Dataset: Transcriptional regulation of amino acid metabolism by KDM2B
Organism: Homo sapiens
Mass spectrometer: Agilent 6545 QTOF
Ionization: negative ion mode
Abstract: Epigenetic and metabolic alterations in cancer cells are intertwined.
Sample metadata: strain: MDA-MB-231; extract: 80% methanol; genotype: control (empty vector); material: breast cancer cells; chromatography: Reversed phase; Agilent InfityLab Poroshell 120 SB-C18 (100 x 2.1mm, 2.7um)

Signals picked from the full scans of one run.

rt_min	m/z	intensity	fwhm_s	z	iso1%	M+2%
0.08	233.1546	6.8e4	11	1	17	-
0.09	205.8392	1.8e5	52	-	-	-
0.09	207.8361	1.7e5	34	-	-	-
0.09	201.8015	1.6e5	52	-	-	-
0.09	221.8511	1.4e5	53	1	26	91
0.09	164.9264	8.6e4	2	-	-	-
0.09	209.8334	5.5e4	52	-	-	-
0.09	229.8818	4.6e4	14	-	-	-
0.09	220.8547	3.8e4	52	-	-	-
0.11	117.0179	8.2e4	9	-	-	-
0.13	165.0205	7.8e4	6	-	-	-
0.18	147.0096	1.2e5	6	-	-	-
0.26	162.9855	6.3e4	25	-	-	-
0.46	189.0205	1.7e5	51	-	-	-
0.52	151.0213	4.1e4	18	-	-	-
0.57	188.0243	4.3e4	51	-	-	-
0.61	117.0179	1.0e5	47	-	-	-
0.65	205.0516	6.2e4	50	-	-	-
0.67	163.0049	5.2e4	32	-	-	-
0.68	106.0212	5.0e4	55	-	-	-
0.68	135.0287	2.4e5	53	-	-	-
0.68	207.8361	1.4e5	12	-	-	-
0.74	219.0314	4.4e4	46	-	-	-
0.82	162.9855	5.3e4	5	-	-	-
0.87	197.0659	4.1e4	54	-	-	-
0.89	146.9374	1.6e5	46	-	-	-
0.94	178.9769	3.2e5	4	-	-	-
0.94	206.9721	2.2e5	3	-	-	-
0.94	409.2668	9.9e4	5	1	17	-
0.94	222.9844	6.4e4	4	-	-	-
0.94	342.1797	6.3e4	5	1	12	31
0.95	352.2095	1.9e5	5	1	18	-
0.95	174.0445	8.8e4	50	-	-	-
0.95	626.2655	6.7e4	6	1	32	-
0.97	644.2757	2.0e5	6	1	25	8
0.97	289.0583	1.2e5	6	-	-	-
0.97	166.9233	1.0e5	5	-	-	-
0.97	209.0277	3.5e4	4	-	-	-
0.98	138.9198	1.3e5	4	1	14	74
0.98	259.0481	5.5e4	5	-	-	-
0.98	210.9493	5.3e4	4	-	-	-
0.98	191.9452	4.1e4	5	-	-	-
0.98	288.0621	3.5e4	5	-	-	-
0.99	278.9075	2.1e5	4	1	14	50
0.99	146.9602	1.4e5	4	-	-	-
0.99	304.9144	1.3e5	4	-	-	-
0.99	234.9770	1.2e5	5	-	-	-
0.99	122.9508	6.4e4	4	-	-	-
0.99	215.8679	5.3e4	4	-	-	-
0.99	164.0362	5.2e4	7	-	-	-
0.99	420.1844	4.3e4	4	1	23	-
1.00	516.8978	3.5e5	3	1	50	-
1.00	275.9570	3.2e5	3	-	-	-
1.00	204.9660	3.1e5	6	-	-	-
1.00	168.8352	3.1e5	4	-	-	-
1.00	501.9213	2.9e5	3	-	-	-
1.00	302.9693	2.7e5	3	1	34	-
1.00	502.9171	2.4e5	3	1	43	29
1.00	172.8288	2.2e5	4	-	-	-
1.00	312.9033	2.0e5	3	-	-	-
1.00	276.9538	1.7e5	4	-	-	-
1.00	418.8957	1.5e5	4	-	-	-
1.00	314.8999	1.3e5	3	1	28	74
1.00	332.9800	1.2e5	3	-	-	-
1.00	390.9349	1.0e5	3	-	-	-
1.00	318.9467	9.9e4	4	1	14	-
1.00	377.9115	9.1e4	3	-	-	-
1.00	392.8884	9.1e4	3	1	25	59
1.00	220.9965	8.9e4	4	-	-	-
1.00	322.9412	8.8e4	4	1	36	-
1.00	219.9997	7.6e4	4	-	-	-
1.00	266.9252	7.3e4	3	-	-	-
1.00	225.8971	6.3e4	58	-	-	-
1.00	475.9231	5.7e4	3	-	-	-
1.00	252.9015	5.5e4	4	1	28	94
1.00	616.8971	4.5e4	3	-	-	-
1.00	176.8251	3.9e4	3	-	-	-
1.01	244.9635	2.8e5	4	1	29	28
1.01	198.9220	2.0e5	3	-	-	-
1.01	189.9887	1.6e5	4	-	-	-
1.01	154.9317	1.5e5	4	-	-	-
1.01	186.9727	1.2e5	4	-	-	-
1.01	200.9187	1.1e5	5	-	-	-
1.01	180.8610	1.1e5	3	-	-	-
1.01	136.8710	1.0e5	3	-	-	-
1.01	156.9286	9.4e4	4	-	-	-
1.01	134.8739	7.8e4	3	-	-	-
1.01	202.9177	7.7e4	4	-	-	-
1.01	163.0410	6.5e4	6	-	-	-
1.03	728.8789	6.9e4	3	-	-	-
1.03	534.8754	6.0e4	3	-	-	-
1.03	508.8691	4.9e4	2	-	-	-
1.04	392.9520	3.6e5	3	-	-	-
1.04	324.9639	3.1e5	2	-	-	-
1.04	832.8347	1.1e5	3	-	-	-
1.05	974.8263	2.1e5	3	-	-	-
1.05	376.9693	2.1e5	3	-	-	-
1.05	374.9072	1.6e5	3	-	-	-
1.05	442.8943	1.5e5	3	-	-	-
1.05	240.9937	1.4e5	3	-	-	-
1.05	840.8542	1.0e5	3	-	-	-
1.05	858.8383	9.9e4	2	-	-	-
1.05	394.8910	8.8e4	3	-	-	-
1.05	129.9745	8.8e4	3	-	-	-
1.05	813.8487	8.5e4	3	-	-	-
1.06	789.8525	3.2e5	3	-	-	-
1.06	618.9100	3.2e5	3	-	-	-
1.06	906.8409	2.9e5	3	-	-	-
1.06	611.8939	2.7e5	3	-	-	-
1.06	686.8964	2.5e5	3	-	-	-
1.06	951.8344	2.2e5	3	-	-	-
1.06	714.3792	2.0e5	3	-	-	-
1.06	754.8836	1.8e5	3	-	-	-
1.06	733.8622	1.4e5	3	-	-	-
1.06	646.3902	1.4e5	3	-	-	-
1.06	688.3696	1.3e5	3	-	-	-
1.06	801.8519	1.1e5	3	-	-	-
1.06	787.8457	1.1e5	3	-	-	-
1.06	850.8553	1.0e5	3	-	-	-
1.06	835.8422	9.9e4	3	-	-	-
1.06	827.8603	8.8e4	5	-	-	-
1.07	755.8582	3.2e5	3	-	-	-
1.07	883.8461	3.1e5	3	-	-	-
1.07	1064.8107	3.0e5	2	-	-	-
1.07	767.8582	2.0e5	3	-	-	-
1.07	196.9463	1.7e5	3	-	-	-
1.07	680.3825	1.6e5	3	-	-	-
1.07	985.8262	1.6e5	3	-	-	-
1.07	722.3649	1.6e5	3	-	-	-
1.07	552.8580	1.5e5	2	-	-	-
1.07	993.8134	1.3e5	3	-	-	-
1.07	937.8253	1.3e5	3	-	-	-
1.07	880.8408	1.2e5	3	-	-	-
1.07	878.8288	1.1e5	3	-	-	-
1.07	665.8748	1.0e5	3	-	-	-
1.07	990.8036	9.8e4	3	-	-	-
1.07	562.8902	9.0e4	3	-	-	-
1.07	631.8800	8.9e4	4	-	-	-
1.07	855.8303	8.7e4	3	-	-	-
1.07	685.8646	7.8e4	3	-	-	-
1.13	439.7226	3.2e5	5	-	-	-
1.14	527.6584	2.9e5	5	-	-	-
1.14	469.7001	2.8e5	3	-	-	-
1.14	436.7172	2.0e5	5	-	-	-
1.15	494.6532	3.1e5	3	-	-	-
1.15	368.7508	2.8e5	3	-	-	-
1.15	492.6548	2.6e5	4	-	-	-
1.15	662.5465	2.3e5	3	-	-	-
1.15	367.7526	2.0e5	4	-	-	-
1.15	140.9168	1.3e5	3	-	-	-
1.15	505.6672	1.2e5	4	-	-	-
1.16	405.7170	3.4e5	4	-	-	-
1.16	379.7426	2.9e5	4	-	-	-
1.16	414.7358	2.8e5	3	-	-	-
1.16	658.5529	2.7e5	4	-	-	-
1.16	554.6080	2.7e5	3	-	-	-
1.16	802.4557	2.7e5	2	-	-	-
1.16	426.7140	2.6e5	5	-	-	-
1.16	550.6150	2.3e5	3	-	-	-
1.16	378.7445	2.2e5	3	-	-	-
1.16	546.6244	2.1e5	3	-	-	-
1.16	300.7494	2.0e5	3	-	-	-
1.16	525.6280	1.9e5	3	-	-	-
1.16	310.7989	1.4e5	3	-	-	-
1.16	548.6400	1.4e5	4	-	-	-
1.18	646.5712	3.6e5	4	-	-	-
1.18	634.5252	3.5e5	3	-	-	-
1.18	545.6232	3.5e5	4	-	-	-
1.18	553.6099	3.5e5	3	-	-	-
1.18	660.5484	3.4e5	4	-	-	-
1.18	493.6541	3.3e5	4	-	-	-
1.18	455.6894	3.2e5	4	-	-	-
1.18	790.4306	3.0e5	3	-	-	-
1.18	542.6331	3.0e5	4	-	-	-
1.18	692.4837	2.8e5	3	-	-	-
1.18	524.6900	2.8e5	3	-	-	-
1.18	610.5692	2.8e5	3	-	-	-
1.18	118.9293	2.8e5	3	-	-	-
1.18	466.7051	2.7e5	4	-	-	-
1.18	473.6535	2.6e5	3	-	-	-
1.18	575.6025	2.6e5	3	-	-	-
1.18	604.5840	2.5e5	4	-	-	-
1.18	674.5124	2.5e5	3	-	-	-
1.18	611.5676	2.3e5	3	-	-	-
1.18	718.5050	2.1e5	4	-	-	-
1.18	592.5398	2.1e5	3	-	-	-
1.18	640.6072	2.1e5	3	-	-	-
1.18	495.6513	1.9e5	3	-	-	-
1.18	385.7167	1.8e5	2	-	-	-
1.18	349.7643	1.7e5	4	-	-	-
1.18	719.4977	1.5e5	3	-	-	-
1.18	438.7231	1.5e5	4	-	-	-
1.18	441.7186	1.4e5	3	-	-	-
1.18	760.4925	1.4e5	3	-	-	-
1.18	366.7605	1.1e5	5	-	-	-
1.18	541.6305	1.1e5	3	-	-	-
1.18	858.4239	8.7e4	4	-	-	-
1.19	436.8520	3.4e5	3	-	-	-
1.19	494.8116	3.2e5	3	-	-	-
1.19	429.7282	3.1e5	3	-	-	-
